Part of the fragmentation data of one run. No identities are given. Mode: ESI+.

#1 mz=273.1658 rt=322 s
STRONG [over 20%]: 229.027 / 234.950 / 273.166. MEDIUM [5 to 20%]: 84.961 / 105.033 / 193.005 / 211.018 / 212.962 / 216.939 / 226.964 / 228.960 / 252.961 / 271.151. WEAK [up to 5%]: 226.045.

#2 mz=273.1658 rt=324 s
STRONG [over 20%]: 229.028 / 234.951 / 273.167. MEDIUM [5 to 20%]: 105.034 / 193.006 / 211.017 / 216.940 / 252.961 / 271.151. WEAK [up to 5%]: 84.961 / 198.929 / 210.949 / 226.964 / 230.991.

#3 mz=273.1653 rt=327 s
STRONG [over 20%]: 229.028 / 273.167. MEDIUM [5 to 20%]: 105.034 / 211.017 / 234.950 / 252.961 / 271.151. WEAK [up to 5%]: 193.006 / 198.928 / 210.949 / 216.940 / 226.044 / 226.964 / 230.992.

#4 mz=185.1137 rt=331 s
STRONG [over 20%]: 84.961 / 138.991. MEDIUM [5 to 20%]: 97.969 / 102.971 / 108.959 / 120.980 / 125.986 / 126.969 / 131.974 / 143.996 / 154.074 / 157.001 / 162.006 / 174.985.

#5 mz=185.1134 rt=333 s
STRONG [over 20%]: 84.961 / 138.991 / 162.006. MEDIUM [5 to 20%]: 56.968 / 97.969 / 102.971 / 108.959 / 113.964 / 120.981 / 125.986 / 131.974 / 143.996 / 157.002 / 174.984.

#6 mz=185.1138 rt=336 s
STRONG [over 20%]: 84.961 / 138.991 / 162.006. MEDIUM [5 to 20%]: 97.969 / 98.986 / 102.971 / 108.958 / 120.981 / 125.985 / 126.969 / 131.974 / 143.996 / 157.001 / 174.983.

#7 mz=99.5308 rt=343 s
STRONG [over 20%]: 56.969 / 59.053 / 60.048. MEDIUM [5 to 20%]: 71.051 / 97.009. WEAK [up to 5%]: 80.976.

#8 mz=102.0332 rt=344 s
STRONG [over 20%]: 59.053 / 60.048 / 97.009 / 100.076. MEDIUM [5 to 20%]: 45.039 / 55.058 / 60.084 / 68.011 / 80.036. WEAK [up to 5%]: 56.969 / 81.035 / 84.083.

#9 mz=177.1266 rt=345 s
STRONG [over 20%]: 78.999 / 97.009 / 106.992 / 116.976 / 125.002. MEDIUM [5 to 20%]: 59.053 / 63.006 / 130.007 / 148.018. WEAK [up to 5%]: 56.969 / 72.989 / 88.983 / 134.986 / 152.997.

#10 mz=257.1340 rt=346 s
STRONG [over 20%]: 84.961 / 105.034 / 125.986 / 136.920 / 138.991 / 143.995 / 162.006 / 184.969 / 200.982 / 204.968 / 216.941 / 234.950 / 252.962 / 257.135.

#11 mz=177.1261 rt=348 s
STRONG [over 20%]: 78.999 / 97.009 / 106.992 / 116.976 / 125.002. MEDIUM [5 to 20%]: 59.053 / 63.005 / 148.017. WEAK [up to 5%]: 56.968 / 72.989 / 88.982 / 130.007 / 152.996 / 162.103.

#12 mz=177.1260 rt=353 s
STRONG [over 20%]: 78.999 / 97.009 / 106.992 / 116.976 / 125.002. MEDIUM [5 to 20%]: 59.053 / 130.007 / 148.018. WEAK [up to 5%]: 56.969 / 63.005 / 72.989 / 88.982 / 131.085 / 152.996.

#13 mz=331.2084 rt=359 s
STRONG [over 20%]: 331.210. MEDIUM [5 to 20%]: 329.194. WEAK [up to 5%]: 98.985 / 105.034 / 161.094 / 179.001 / 215.020 / 222.960 / 240.972 / 250.956 / 264.941 / 282.956 / 288.995 / 307.169.

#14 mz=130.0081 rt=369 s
STRONG [over 20%]: 87.006 / 96.010 / 105.015 / 113.964. MEDIUM [5 to 20%]: 57.074 / 78.000 / 88.025 / 97.030 / 108.959 / 110.021 / 122.019. WEAK [up to 5%]: 90.949 / 99.014 / 126.968.

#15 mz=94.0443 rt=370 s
STRONG [over 20%]: 53.043 / 56.969 / 67.057 / 71.032 / 77.041 / 79.024 / 81.036. MEDIUM [5 to 20%]: 89.041.

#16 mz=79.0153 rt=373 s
STRONG [over 20%]: 64.001. MEDIUM [5 to 20%]: 47.000 / 61.015.

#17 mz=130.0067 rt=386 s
STRONG [over 20%]: 87.006 / 96.010 / 105.015 / 113.964. MEDIUM [5 to 20%]: 56.969 / 68.996 / 78.001 / 88.025 / 97.030 / 122.019. WEAK [up to 5%]: 72.940 / 91.055 / 94.013 / 108.958.

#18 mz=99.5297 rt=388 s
STRONG [over 20%]: 56.969 / 59.053 / 60.048. MEDIUM [5 to 20%]: 97.008.

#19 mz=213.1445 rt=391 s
STRONG [over 20%]: 84.961 / 122.019 / 132.003 / 138.991 / 150.013 / 162.006 / 167.082 / 185.005. MEDIUM [5 to 20%]: 88.015 / 120.981 / 125.986 / 143.996 / 158.076 / 166.994.

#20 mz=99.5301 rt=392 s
STRONG [over 20%]: 56.969 / 59.053 / 60.048. MEDIUM [5 to 20%]: 55.059 / 97.009. WEAK [up to 5%]: 61.042 / 81.018.

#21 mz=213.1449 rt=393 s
STRONG [over 20%]: 84.961 / 132.003 / 138.990 / 150.013 / 167.081 / 185.005. MEDIUM [5 to 20%]: 88.015 / 102.971 / 120.980 / 122.019 / 125.985 / 158.076 / 162.006 / 166.994.

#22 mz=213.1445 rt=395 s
STRONG [over 20%]: 84.961 / 122.019 / 132.003 / 138.990 / 150.013 / 162.006 / 185.005. MEDIUM [5 to 20%]: 88.015 / 102.971 / 120.980 / 125.986 / 158.077 / 166.994 / 167.081.

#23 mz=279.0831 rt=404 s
STRONG [over 20%]: 149.022 / 203.938 / 213.921 / 234.950 / 235.951 / 252.962. MEDIUM [5 to 20%]: 57.074 / 182.989 / 207.053 / 212.963 / 231.931 / 238.142 / 253.960 / 254.960.

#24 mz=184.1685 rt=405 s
STRONG [over 20%]: 84.961 / 138.990 / 184.168. MEDIUM [5 to 20%]: 55.058 / 57.074 / 69.072 / 83.087 / 98.985 / 102.971 / 120.980 / 130.980 / 131.974 / 157.001 / 162.006.

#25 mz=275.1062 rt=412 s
STRONG [over 20%]: 216.939 / 226.964 / 229.028 / 234.950 / 252.961 / 273.167. MEDIUM [5 to 20%]: 192.941 / 198.929 / 208.955 / 211.016 / 212.963 / 213.921 / 228.960 / 235.168.

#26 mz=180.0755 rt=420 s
STRONG [over 20%]: 56.969 / 134.012. MEDIUM [5 to 20%]: 97.992 / 116.002 / 148.960. WEAK [up to 5%]: 59.052 / 74.977 / 97.008 / 110.997 / 122.019 / 125.010 / 130.982 / 140.951 / 150.014.

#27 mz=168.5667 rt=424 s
STRONG [over 20%]: 78.999 / 84.961 / 97.008 / 120.023 / 130.007 / 148.017. MEDIUM [5 to 20%]: 86.019 / 88.982 / 120.999 / 125.002 / 127.122 / 128.950 / 138.990 / 146.960.

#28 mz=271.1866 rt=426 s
STRONG [over 20%]: 240.231 / 271.187. WEAK [up to 5%]: 72.083 / 128.951 / 148.017 / 162.007 / 190.942 / 205.063 / 208.954 / 226.964 / 241.234 / 254.246.

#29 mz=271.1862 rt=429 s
STRONG [over 20%]: 271.187. MEDIUM [5 to 20%]: 240.231. WEAK [up to 5%]: 148.018 / 186.965 / 208.954 / 223.074 / 226.964 / 230.111 / 230.992 / 232.112 / 241.234 / 248.123 / 251.106 / 254.247.

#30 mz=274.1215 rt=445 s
STRONG [over 20%]: 233.095 / 234.950 / 251.105. MEDIUM [5 to 20%]: 57.074 / 198.928 / 215.085 / 216.938 / 226.964 / 229.026 / 248.122 / 249.125 / 252.109 / 252.961 / 274.121.

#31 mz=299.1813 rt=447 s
STRONG [over 20%]: 157.060 / 178.055 / 186.053 / 233.095 / 240.231 / 251.106 / 258.118 / 299.182. MEDIUM [5 to 20%]: 148.054 / 177.048 / 215.085 / 252.109 / 254.958 / 295.104.

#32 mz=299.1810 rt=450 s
STRONG [over 20%]: 157.060 / 178.056 / 186.054 / 240.232 / 251.106 / 299.182. MEDIUM [5 to 20%]: 139.050 / 148.055 / 177.047 / 203.122 / 233.095 / 236.949 / 254.961 / 258.119.

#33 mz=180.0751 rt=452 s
STRONG [over 20%]: 56.969 / 97.992 / 134.011. MEDIUM [5 to 20%]: 116.002 / 126.043 / 148.961 / 157.059. WEAK [up to 5%]: 59.053 / 74.977 / 98.985 / 116.972 / 140.949 / 150.013.

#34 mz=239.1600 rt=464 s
STRONG [over 20%]: 157.060. MEDIUM [5 to 20%]: 57.074 / 79.023 / 139.050 / 148.055 / 149.022 / 176.980 / 187.062 / 194.990 / 199.995 / 203.123. WEAK [up to 5%]: 91.055 / 150.013 / 158.968.

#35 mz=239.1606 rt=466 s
STRONG [over 20%]: 157.060. MEDIUM [5 to 20%]: 79.023 / 139.049 / 148.055 / 176.981 / 187.061 / 194.990 / 199.996. WEAK [up to 5%]: 57.074 / 91.055 / 149.023 / 150.013 / 158.969 / 166.065.

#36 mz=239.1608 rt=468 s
STRONG [over 20%]: 157.060. MEDIUM [5 to 20%]: 57.074 / 79.023 / 139.049 / 148.055 / 158.969 / 166.065 / 176.979 / 181.984 / 187.061 / 194.990 / 199.995. WEAK [up to 5%]: 91.056 / 203.122.

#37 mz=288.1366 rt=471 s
STRONG [over 20%]: 265.122. MEDIUM [5 to 20%]: 57.074 / 69.072 / 81.072 / 139.111 / 141.126 / 157.060 / 223.074 / 229.100 / 247.111 / 262.138 / 263.143 / 266.125. WEAK [up to 5%]: 277.093.

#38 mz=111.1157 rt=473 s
STRONG [over 20%]: 55.059 / 69.073. MEDIUM [5 to 20%]: 70.076 / 71.064 / 81.072 / 96.011 / 109.102. WEAK [up to 5%]: 82.067 / 87.005 / 94.045.

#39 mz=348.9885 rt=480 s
STRONG [over 20%]: 98.985. MEDIUM [5 to 20%]: 111.116 / 116.995 / 166.994 / 174.991 / 176.988. WEAK [up to 5%]: 57.073 / 69.072 / 100.989 / 168.990 / 325.089.

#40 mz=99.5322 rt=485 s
STRONG [over 20%]: 56.969 / 59.053 / 60.048.

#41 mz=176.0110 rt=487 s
STRONG [over 20%]: 97.008 / 106.992 / 116.976 / 125.002. MEDIUM [5 to 20%]: 59.053 / 78.999 / 120.023 / 122.019 / 130.007 / 134.059 / 143.012 / 148.018 / 152.996. WEAK [up to 5%]: 176.011.

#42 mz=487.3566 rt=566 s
STRONG [over 20%]: 427.285 / 428.289. MEDIUM [5 to 20%]: 81.072 / 109.101 / 133.085 / 135.116 / 469.298. WEAK [up to 5%]: 89.061 / 95.086 / 107.086 / 121.101.

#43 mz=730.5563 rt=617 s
STRONG [over 20%]: 89.061 / 184.072 / 406.331 / 446.348. MEDIUM [5 to 20%]: 133.085 / 173.131 / 301.141 / 360.324 / 407.335 / 428.339 / 502.362 / 520.371 / 625.495.

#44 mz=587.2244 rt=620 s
STRONG [over 20%]: 89.061 / 133.086 / 483.222 / 511.221 / 527.214 / 528.217 / 543.246 / 544.250. MEDIUM [5 to 20%]: 301.140 / 455.227 / 500.228 / 512.219 / 545.259 / 559.242.

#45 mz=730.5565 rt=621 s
STRONG [over 20%]: 133.084 / 184.072 / 406.331 / 428.341 / 446.354 / 502.362 / 625.487. MEDIUM [5 to 20%]: 520.372.

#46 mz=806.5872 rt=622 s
STRONG [over 20%]: 184.072 / 502.361 / 804.596. MEDIUM [5 to 20%]: 100.113 / 406.333 / 503.363 / 504.376 / 520.370 / 522.386 / 546.533 / 701.531.

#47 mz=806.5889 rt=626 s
STRONG [over 20%]: 184.072 / 406.331 / 502.358 / 504.373 / 522.387 / 804.596. MEDIUM [5 to 20%]: 100.112 / 520.370 / 701.527.

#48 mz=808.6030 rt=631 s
STRONG [over 20%]: 806.613. MEDIUM [5 to 20%]: 184.071 / 504.375 / 522.385.

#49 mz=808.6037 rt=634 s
STRONG [over 20%]: 806.613. MEDIUM [5 to 20%]: 184.072 / 504.376 / 522.386. WEAK [up to 5%]: 505.380 / 703.543.

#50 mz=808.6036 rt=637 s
STRONG [over 20%]: 184.072 / 504.375 / 522.384 / 806.613. MEDIUM [5 to 20%]: 100.112 / 164.006 / 313.273 / 471.315.

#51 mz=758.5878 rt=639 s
STRONG [over 20%]: 184.072 / 321.243 / 333.243 / 406.330 / 456.373 / 474.383 / 502.360 / 619.482 / 653.519 / 756.595.

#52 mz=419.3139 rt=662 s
STRONG [over 20%]: 57.074 / 71.088 / 85.103 / 149.022. MEDIUM [5 to 20%]: 167.032. WEAK [up to 5%]: 378.336.

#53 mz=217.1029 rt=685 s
STRONG [over 20%]: 215.124 / 217.103. WEAK [up to 5%]: 69.073 / 111.117 / 161.095.

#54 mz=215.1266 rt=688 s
STRONG [over 20%]: 172.168 / 215.124. MEDIUM [5 to 20%]: 74.062. WEAK [up to 5%]: 55.057 / 57.074 / 69.073 / 81.070 / 83.087 / 86.097 / 88.077 / 95.087 / 99.047 / 173.172 / 213.107.

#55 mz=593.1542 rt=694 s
STRONG [over 20%]: 91.058 / 167.054 / 239.094 / 285.010 / 299.062 / 303.021 / 355.072 / 373.083. MEDIUM [5 to 20%]: 149.044 / 221.083 / 240.095 / 266.998 / 357.070 / 418.999.

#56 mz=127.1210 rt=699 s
STRONG [over 20%]: 55.059 / 57.073 / 72.083. MEDIUM [5 to 20%]: 46.070 / 60.048 / 69.073 / 82.067 / 85.077 / 99.093 / 108.079 / 127.122. WEAK [up to 5%]: 86.097.

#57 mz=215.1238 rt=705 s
STRONG [over 20%]: 172.169 / 215.125. WEAK [up to 5%]: 45.039 / 57.074 / 58.069 / 69.072 / 74.062 / 83.051 / 88.076 / 102.092 / 109.100 / 127.075 / 135.115 / 213.108.

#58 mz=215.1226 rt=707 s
STRONG [over 20%]: 215.125. MEDIUM [5 to 20%]: 74.062 / 172.168. WEAK [up to 5%]: 46.071 / 55.058 / 57.074 / 69.072 / 81.072 / 95.085 / 99.082 / 102.091 / 116.106 / 173.172 / 213.108.

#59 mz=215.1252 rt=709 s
STRONG [over 20%]: 172.168 / 215.124. MEDIUM [5 to 20%]: 74.062. WEAK [up to 5%]: 46.070 / 57.073 / 88.077 / 98.022 / 102.091 / 109.103 / 123.116 / 133.099 / 157.103 / 173.171 / 213.110.

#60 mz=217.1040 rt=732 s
STRONG [over 20%]: 215.124 / 217.104.

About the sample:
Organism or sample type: Taonia atomaria
Mass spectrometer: LCMS-qTOF
Preparation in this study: Algal surface extracted for 5 s in methanol; analysed by LC-qTOF mass spectrometry.
Study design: Surface metabolites of the brown alga Taonia atomaria were extracted by a brief methanol dip as part of the EMBRC-France EMPREINTES project.
Extract: methanol, 5 s surface dip
Material: algal surface extract
Dataset: Taonia atomaria EMPREINTES project
Repository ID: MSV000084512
